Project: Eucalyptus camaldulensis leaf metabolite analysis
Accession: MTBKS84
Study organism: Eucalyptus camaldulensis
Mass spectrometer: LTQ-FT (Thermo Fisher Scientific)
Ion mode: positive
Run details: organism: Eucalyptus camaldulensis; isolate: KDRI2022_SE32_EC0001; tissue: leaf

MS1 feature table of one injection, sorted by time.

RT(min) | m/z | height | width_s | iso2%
42.84 | 635.235 | 1.4e4 | 24 | -
42.93 | 671.293 | 1.3e4 | 15 | -
43.07 | 309.998 | 5.0e4 | 22 | -
43.07 | 311.995 | 1.7e4 | 75 | -
43.10 | 235.177 | 3.7e4 | 60 | -
43.13 | 236.184 | 2.6e4 | 54 | -
43.15 | 788.445 | 1.6e4 | 15 | -
43.18 | 793.400 | 1.1e4 | 19 | -
43.18 | 219.174 | 1.1e4 | 7 | -
43.21 | 665.352 | 5.2e4 | 25 | -
43.21 | 278.212 | 2.8e4 | 8 | -
43.21 | 237.185 | 2.6e4 | 10 | -
43.24 | 660.396 | 3.5e4 | 27 | 7
43.27 | 540.613 | 3.1e4 | 52 | -
43.27 | 235.183 | 1.6e4 | 13 | -
43.29 | 308.001 | 5.8e4 | 22 | -
43.29 | 666.355 | 1.9e4 | 24 | -
43.29 | 378.025 | 1.7e4 | 22 | -
43.29 | 379.039 | 1.7e4 | 13 | -
43.29 | 607.349 | 1.4e4 | 25 | 16
43.35 | 455.280 | 4.7e4 | 25 | -
43.35 | 380.033 | 4.7e4 | 32 | -
43.35 | 309.998 | 4.4e4 | 5 | -
43.43 | 445.296 | 1.2e4 | 15 | -
43.52 | 774.466 | 3.8e4 | 15 | -
43.52 | 779.421 | 3.2e4 | 19 | -
43.52 | 378.025 | 2.0e4 | 26 | -
43.52 | 456.283 | 1.9e4 | 24 | -
43.52 | 609.271 | 1.8e4 | 17 | 21
43.55 | 379.039 | 2.0e4 | 10 | -
43.55 | 317.136 | 2.0e4 | 12 | -
43.58 | 323.620 | 1.2e4 | 46 | -
43.58 | 295.154 | 1.1e4 | 9 | -
43.61 | 309.998 | 4.1e4 | 26 | 30
43.61 | 377.042 | 1.9e4 | 21 | -
43.61 | 646.204 | 1.5e4 | 21 | -
43.61 | 271.188 | 1.2e4 | 23 | -
43.63 | 489.358 | 2.2e4 | 9 | -
43.66 | 308.001 | 5.6e4 | 31 | -
43.66 | 307.994 | 1.2e4 | 28 | -
43.69 | 455.265 | 1.2e4 | 50 | -
43.75 | 473.290 | 2.3e4 | 50 | -
43.75 | 379.039 | 1.6e4 | 18 | -
43.78 | 790.461 | 3.6e4 | 13 | -
43.81 | 380.033 | 3.9e4 | 23 | -
43.81 | 795.417 | 3.0e4 | 14 | -
43.84 | 236.184 | 1.8e4 | 9 | -
43.84 | 932.526 | 1.6e4 | 11 | -
43.84 | 937.481 | 1.5e4 | 9 | -
43.84 | 879.511 | 1.1e4 | 20 | -
43.84 | 874.556 | 1.1e4 | 23 | -
43.90 | 387.217 | 1.7e4 | 13 | -
43.90 | 653.406 | 1.7e4 | 11 | -
43.90 | 761.411 | 1.1e4 | 16 | -
43.93 | 271.188 | 1.1e4 | 18 | -
43.96 | 599.410 | 7.7e4 | 10 | 9
43.96 | 645.277 | 1.0e4 | 10 | -
44.05 | 235.183 | 1.4e4 | 10 | -
44.10 | 308.002 | 4.3e4 | 10 | -
44.10 | 890.550 | 1.3e4 | 17 | -
44.13 | 456.283 | 2.1e4 | 22 | -
44.16 | 380.033 | 3.6e4 | 10 | -
44.16 | 311.995 | 1.5e4 | 16 | -
44.19 | 925.479 | 1.1e4 | 16 | -
44.24 | 777.405 | 1.1e4 | 17 | -
44.27 | 308.002 | 3.7e4 | 12 | -
44.41 | 647.235 | 1.4e4 | 19 | -
44.47 | 309.998 | 4.1e4 | 52 | -
44.47 | 236.184 | 2.2e4 | 29 | -
44.47 | 378.025 | 1.4e4 | 66 | -
44.50 | 487.270 | 1.7e4 | 15 | -
44.53 | 733.308 | 2.0e4 | 12 | -
44.64 | 469.259 | 2.2e4 | 12 | -
44.64 | 379.039 | 1.4e4 | 47 | -
44.64 | 1023.553 | 1.2e4 | 21 | -
44.64 | 1018.599 | 1.2e4 | 22 | -
44.67 | 672.418 | 1.7e4 | 12 | -
44.67 | 311.996 | 1.2e4 | 10 | -
44.67 | 1039.549 | 1.1e4 | 16 | -
44.70 | 380.033 | 3.9e4 | 47 | -
44.70 | 487.270 | 1.6e4 | 12 | -
44.70 | 677.373 | 1.5e4 | 10 | -
44.70 | 1034.593 | 1.3e4 | 22 | 19
44.73 | 311.995 | 1.8e4 | 75 | -
44.79 | 337.235 | 3.0e4 | 19 | -
44.82 | 332.280 | 2.2e4 | 21 | -
44.93 | 909.484 | 7.7e4 | 11 | 14
44.93 | 532.349 | 6.9e4 | 9 | -
44.93 | 904.474 | 1.7e4 | 11 | -
44.93 | 909.428 | 1.5e4 | 11 | -
44.93 | 1123.724 | 1.5e4 | 171 | 33
44.93 | 869.492 | 1.4e4 | 11 | -
44.93 | 545.384 | 1.3e4 | 11 | -
44.93 | 904.509 | 1.3e4 | 11 | -
44.93 | 378.025 | 1.3e4 | 12 | -
44.93 | 909.463 | 1.2e4 | 9 | -
44.97 | 537.304 | 5.6e4 | 11 | -
44.97 | 1123.595 | 2.1e4 | 202 | -
44.97 | 377.042 | 1.7e4 | 19 | -
44.97 | 497.311 | 1.3e4 | 11 | -
